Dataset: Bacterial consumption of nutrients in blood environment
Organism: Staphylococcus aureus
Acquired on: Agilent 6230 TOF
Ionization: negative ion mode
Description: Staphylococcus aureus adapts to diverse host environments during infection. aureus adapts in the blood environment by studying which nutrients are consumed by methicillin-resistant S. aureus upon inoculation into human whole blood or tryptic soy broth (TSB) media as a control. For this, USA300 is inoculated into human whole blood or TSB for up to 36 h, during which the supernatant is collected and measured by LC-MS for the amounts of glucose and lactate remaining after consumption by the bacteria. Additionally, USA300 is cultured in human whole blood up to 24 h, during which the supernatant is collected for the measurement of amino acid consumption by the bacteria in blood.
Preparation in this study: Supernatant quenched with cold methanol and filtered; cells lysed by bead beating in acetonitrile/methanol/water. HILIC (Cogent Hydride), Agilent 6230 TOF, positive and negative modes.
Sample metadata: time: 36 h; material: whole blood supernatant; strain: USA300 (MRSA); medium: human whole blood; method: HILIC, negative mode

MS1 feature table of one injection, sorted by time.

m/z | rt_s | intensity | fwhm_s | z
295.041 | 267 | 2.2e4 | 12 | -
186.006 | 267 | 1.1e4 | 5 | -
377.085 | 267 | 7.7e3 | 14 | -
120.033 | 267 | 6.4e3 | 11 | -
269.009 | 268 | 2.6e4 | 9 | -
216.021 | 268 | 8.0e3 | 22 | -
268.019 | 269 | 2.9e4 | 11 | -
870.546 | 269 | 2.5e4 | 24 | 1
284.968 | 269 | 1.3e4 | 22 | -
306.026 | 269 | 8.2e3 | 11 | -
259.046 | 269 | 6.3e3 | 7 | -
862.521 | 269 | 6.2e3 | 21 | -
240.937 | 270 | 1.5e4 | 26 | -
252.019 | 270 | 1.3e4 | 9 | -
318.108 | 270 | 8.0e3 | 11 | -
301.070 | 271 | 1.3e4 | 67 | -
173.014 | 271 | 1.1e4 | 15 | -
224.001 | 271 | 1.0e4 | 6 | -
224.043 | 271 | 9.8e3 | 17 | -
90.135 | 271 | 8.0e3 | 11 | -
356.899 | 272 | 1.9e4 | 56 | -
432.887 | 272 | 8.7e3 | 42 | -
232.943 | 272 | 8.4e3 | 18 | -
362.965 | 272 | 7.9e3 | 9 | -
434.886 | 272 | 6.4e3 | 15 | -
254.956 | 273 | 2.7e4 | 33 | 1
327.034 | 273 | 1.6e4 | 8 | -
252.022 | 273 | 1.1e4 | 8 | -
173.018 | 273 | 1.1e4 | 13 | -
277.911 | 273 | 9.6e3 | 25 | -
519.159 | 273 | 7.3e3 | 18 | -
300.918 | 273 | 6.7e3 | 18 | -
338.910 | 274 | 1.4e4 | 19 | -
236.921 | 274 | 1.2e4 | 28 | -
1021.619 | 274 | 1.2e4 | 7 | -
379.000 | 274 | 8.3e3 | 9 | -
363.107 | 274 | 8.2e3 | 18 | -
327.181 | 274 | 7.7e3 | 20 | -
400.982 | 274 | 7.4e3 | 6 | -
805.571 | 274 | 6.5e3 | 24 | -
207.006 | 274 | 6.2e3 | 11 | -
416.896 | 275 | 6.7e3 | 8 | -
162.958 | 275 | 6.6e3 | 12 | -
102.957 | 276 | 2.6e4 | 91 | -
235.959 | 276 | 2.2e4 | 32 | -
220.955 | 276 | 1.5e4 | 27 | -
350.916 | 276 | 1.2e4 | 15 | -
341.049 | 276 | 1.0e4 | 11 | -
302.922 | 276 | 8.6e3 | 13 | -
223.043 | 276 | 8.2e3 | 12 | -
416.889 | 276 | 7.7e3 | 10 | -
256.930 | 277 | 2.8e4 | 8 | -
308.098 | 277 | 2.0e4 | 11 | -
389.122 | 277 | 1.9e4 | 14 | -
364.098 | 277 | 1.3e4 | 15 | -
186.002 | 277 | 1.3e4 | 12 | -
650.138 | 277 | 1.3e4 | 11 | 1
257.045 | 277 | 8.7e3 | 9 | -
539.136 | 277 | 7.8e3 | 11 | -
378.914 | 277 | 7.5e3 | 7 | -
434.880 | 277 | 7.2e3 | 8 | -
270.056 | 278 | 1.1e4 | 18 | -
299.928 | 278 | 1.1e4 | 72 | -
318.922 | 278 | 1.1e4 | 28 | -
225.015 | 278 | 1.1e4 | 8 | -
374.891 | 278 | 9.0e3 | 27 | -
285.933 | 278 | 8.1e3 | 16 | -
300.064 | 279 | 2.0e4 | 42 | -
174.015 | 279 | 1.7e4 | 8 | -
373.095 | 279 | 8.9e3 | 11 | -
284.028 | 279 | 8.8e3 | 8 | -
405.011 | 279 | 8.2e3 | 9 | -
279.081 | 279 | 7.4e3 | 8 | -
889.589 | 279 | 6.3e3 | 6 | -
200.029 | 280 | 2.9e4 | 21 | -
195.023 | 280 | 2.9e4 | 4 | -
137.033 | 280 | 2.4e4 | 28 | -
230.007 | 280 | 2.3e4 | 9 | -
176.046 | 280 | 2.0e4 | 35 | -
255.032 | 280 | 1.9e4 | 7 | -
418.089 | 280 | 1.8e4 | 7 | -
246.023 | 280 | 1.6e4 | 9 | -
396.113 | 280 | 1.4e4 | 5 | -
353.040 | 280 | 1.3e4 | 12 | -
527.148 | 280 | 1.3e4 | 6 | -
346.073 | 280 | 1.3e4 | 14 | -
321.030 | 280 | 1.2e4 | 7 | -
88.039 | 280 | 1.2e4 | 9 | -
549.148 | 280 | 1.1e4 | 6 | -
377.070 | 280 | 1.1e4 | 4 | -
571.113 | 280 | 1.0e4 | 8 | -
343.008 | 280 | 1.0e4 | 12 | -
174.074 | 280 | 9.1e3 | 8 | -
344.998 | 280 | 8.7e3 | 14 | -
243.033 | 280 | 8.7e3 | 6 | -
308.000 | 280 | 8.6e3 | 12 | -
310.094 | 280 | 8.0e3 | 13 | -
593.095 | 280 | 7.4e3 | 5 | -
111.016 | 280 | 6.2e3 | 8 | -
361.045 | 281 | 2.6e4 | 7 | -
